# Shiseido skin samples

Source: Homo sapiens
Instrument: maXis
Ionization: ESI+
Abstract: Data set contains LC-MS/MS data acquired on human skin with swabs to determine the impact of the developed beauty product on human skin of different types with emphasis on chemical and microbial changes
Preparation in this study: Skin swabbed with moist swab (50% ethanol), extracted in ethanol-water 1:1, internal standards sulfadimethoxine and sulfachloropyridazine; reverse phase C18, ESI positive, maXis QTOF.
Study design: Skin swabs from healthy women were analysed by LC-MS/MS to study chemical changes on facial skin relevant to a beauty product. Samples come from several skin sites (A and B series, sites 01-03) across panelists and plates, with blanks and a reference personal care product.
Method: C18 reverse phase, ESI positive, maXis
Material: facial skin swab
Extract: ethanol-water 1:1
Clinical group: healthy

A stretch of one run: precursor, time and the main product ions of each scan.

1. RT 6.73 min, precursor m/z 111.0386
"Ion m/z","I(rel) [%]"
"87.0029","91"
"91.0290","100"

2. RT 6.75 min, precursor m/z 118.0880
"Ion m/z","I(rel) [%]"
"117.1018","10"
"117.9608","16"
"118.0867","100"

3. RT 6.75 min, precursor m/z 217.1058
"Ion m/z","I(rel) [%]"
"86.9604","3"
"148.1045","15"
"195.0044","13"
"198.9917","11"
"200.0851","15"
"217.1035","100"

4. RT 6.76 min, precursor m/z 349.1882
"Ion m/z","I(rel) [%]"
"248.8733","20"
"264.8496","29"
"296.8361","29"
"320.9347","34"
"327.9336","24"
"329.8997","36"
"339.8780","26"
"340.9132","18"
"347.2470","26"
"347.3189","26"
"349.1855","100"

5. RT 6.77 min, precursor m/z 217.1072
"Ion m/z","I(rel) [%]"
"147.9689","13"
"193.9832","17"
"217.1085","100"

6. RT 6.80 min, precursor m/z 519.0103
"Ion m/z","I(rel) [%]"
"244.0126","34"
"250.9084","16"
"317.9363","14"
"332.8528","21"
"342.8353","35"
"397.4481","41"
"401.0038","22"
"408.8082","28"
"424.8313","24"
"430.0334","25"
"437.2333","23"
"442.4906","29"
"442.8811","21"
"498.4856","53"
"500.7888","21"
"507.5058","100"
"508.5038","60"
"515.8837","23"

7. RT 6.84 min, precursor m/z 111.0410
"Ion m/z","I(rel) [%]"
"74.9463","70"
"79.0160","99"
"88.0246","100"
"97.0297","81"
"102.0336","23"
"106.0137","25"
"111.0391","64"

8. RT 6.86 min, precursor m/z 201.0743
"Ion m/z","I(rel) [%]"
"140.0614","33"
"141.9564","38"
"183.0051","36"
"183.9475","34"
"201.0764","100"

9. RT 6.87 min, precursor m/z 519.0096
"Ion m/z","I(rel) [%]"
"247.9331","15"
"309.1920","21"
"320.9360","21"
"350.9068","26"
"396.7797","18"
"400.8678","25"
"406.8158","21"
"413.2811","24"
"426.0167","16"
"433.9020","23"
"451.9521","17"
"480.5030","17"
"494.7731","30"
"498.4958","38"
"499.0343","28"
"499.7574","14"
"507.5022","100"
"509.9110","18"

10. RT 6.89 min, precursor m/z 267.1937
"Ion m/z","I(rel) [%]"
"151.1813","2"
"164.0745","9"
"222.9252","10"
"228.9250","4"
"247.2392","9"
"248.9343","9"
"250.9407","6"
"267.1930","100"

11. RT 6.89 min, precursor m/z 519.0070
"Ion m/z","I(rel) [%]"
"267.8365","33"
"269.0097","34"
"294.9192","34"
"321.9250","39"
"348.3722","23"
"352.8770","18"
"367.7787","34"
"424.8312","25"
"425.1674","30"
"437.4511","27"
"465.1593","18"
"466.9420","18"
"480.4823","30"
"498.4934","100"
"499.0154","30"
"507.4947","72"
"507.9958","28"
"516.5016","36"

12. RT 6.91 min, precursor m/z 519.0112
"Ion m/z","I(rel) [%]"
"191.0158","14"
"227.9476","18"
"285.3528","23"
"320.9170","14"
"377.8562","18"
"390.0405","42"
"404.4957","34"
"411.9396","18"
"413.9413","13"
"436.9753","18"
"444.8283","19"
"476.8153","14"
"491.8037","27"
"498.4939","47"
"498.9921","22"
"506.1991","16"
"507.4992","100"
"508.0028","14"

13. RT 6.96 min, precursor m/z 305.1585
"Ion m/z","I(rel) [%]"
"259.8789","12"
"278.9223","9"
"296.8502","5"
"297.1569","2"
"303.2866","10"
"305.1595","100"

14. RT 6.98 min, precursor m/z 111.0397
"Ion m/z","I(rel) [%]"
"79.0167","59"
"87.0086","66"
"88.0893","22"
"91.0256","66"
"97.0274","100"
"99.0122","61"
"107.0396","57"

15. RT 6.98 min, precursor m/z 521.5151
"Ion m/z","I(rel) [%]"
"184.1713","24"
"216.9550","17"
"236.9612","22"
"276.8919","20"
"295.3265","25"
"359.8668","21"
"372.8219","25"
"381.8025","22"
"395.4807","23"
"437.3568","21"
"454.4969","21"
"454.9268","18"
"461.0057","20"
"485.7662","16"
"507.4990","100"
"507.9920","71"
"514.6808","20"
"519.5096","21"

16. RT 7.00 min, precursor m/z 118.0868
"Ion m/z","I(rel) [%]"
"117.0558","34"
"118.0839","100"
"118.1268","12"

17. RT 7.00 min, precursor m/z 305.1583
"Ion m/z","I(rel) [%]"
"137.9661","13"
"146.9042","3"
"271.8386","3"
"285.1766","11"
"285.2777","10"
"303.2542","9"
"305.1617","100"

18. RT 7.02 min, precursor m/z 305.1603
"Ion m/z","I(rel) [%]"
"250.8205","12"
"271.9210","19"
"288.9149","10"
"305.1603","100"

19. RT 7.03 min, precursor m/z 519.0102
"Ion m/z","I(rel) [%]"
"134.9916","24"
"214.8422","25"
"250.9170","21"
"321.3783","28"
"345.3332","24"
"346.0392","37"
"387.3308","26"
"400.8807","25"
"410.8266","26"
"453.9579","20"
"472.8212","18"
"473.9199","22"
"498.4996","26"
"498.6582","26"
"499.0038","42"
"507.4955","100"
"507.5376","33"
"510.0166","20"

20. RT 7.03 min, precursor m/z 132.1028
"Ion m/z","I(rel) [%]"
"109.0331","50"
"111.0226","57"
"112.1068","6"
"132.1051","100"

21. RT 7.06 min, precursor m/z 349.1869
"Ion m/z","I(rel) [%]"
"132.1032","11"
"135.0680","16"
"233.9042","13"
"249.9085","28"
"270.9232","21"
"312.8448","19"
"323.3772","28"
"327.1579","15"
"330.8809","18"
"333.3914","4"
"347.2478","7"
"347.3551","23"
"349.1838","100"

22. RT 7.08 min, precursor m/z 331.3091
"Ion m/z","I(rel) [%]"
"205.9244","72"
"270.9245","100"
"276.8655","91"
"313.2892","64"
"323.3963","95"
"329.1947","77"

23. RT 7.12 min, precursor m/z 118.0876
"Ion m/z","I(rel) [%]"
"118.0885","100"
"118.1835","5"

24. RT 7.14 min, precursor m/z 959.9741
"Ion m/z","I(rel) [%]"
"255.8583","5"
"594.2795","10"
"659.0551","10"
"678.6667","10"
"708.6507","8"
"734.6910","10"
"755.6013","17"
"784.7291","14"
"847.6618","5"
"860.6522","10"
"924.4389","15"
"947.3224","10"
"959.9703","100"

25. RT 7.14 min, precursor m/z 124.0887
"Ion m/z","I(rel) [%]"
"123.0726","10"
"123.0879","24"
"124.0859","100"

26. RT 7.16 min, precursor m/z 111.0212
"Ion m/z","I(rel) [%]"
"74.9328","100"
"74.9733","69"
"88.0252","99"
"98.9641","60"
"99.0137","89"
"100.0776","27"
"109.0405","66"

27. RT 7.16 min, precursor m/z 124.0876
"Ion m/z","I(rel) [%]"
"107.0674","10"
"124.0867","100"

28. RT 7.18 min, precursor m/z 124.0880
"Ion m/z","I(rel) [%]"
"100.0339","14"
"124.0882","100"

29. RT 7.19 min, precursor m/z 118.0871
"Ion m/z","I(rel) [%]"
"100.0270","15"
"118.0862","100"

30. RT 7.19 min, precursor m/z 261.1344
"Ion m/z","I(rel) [%]"
"185.1064","9"
"202.8951","12"
"222.1867","4"
"256.9189","8"
"261.1313","100"
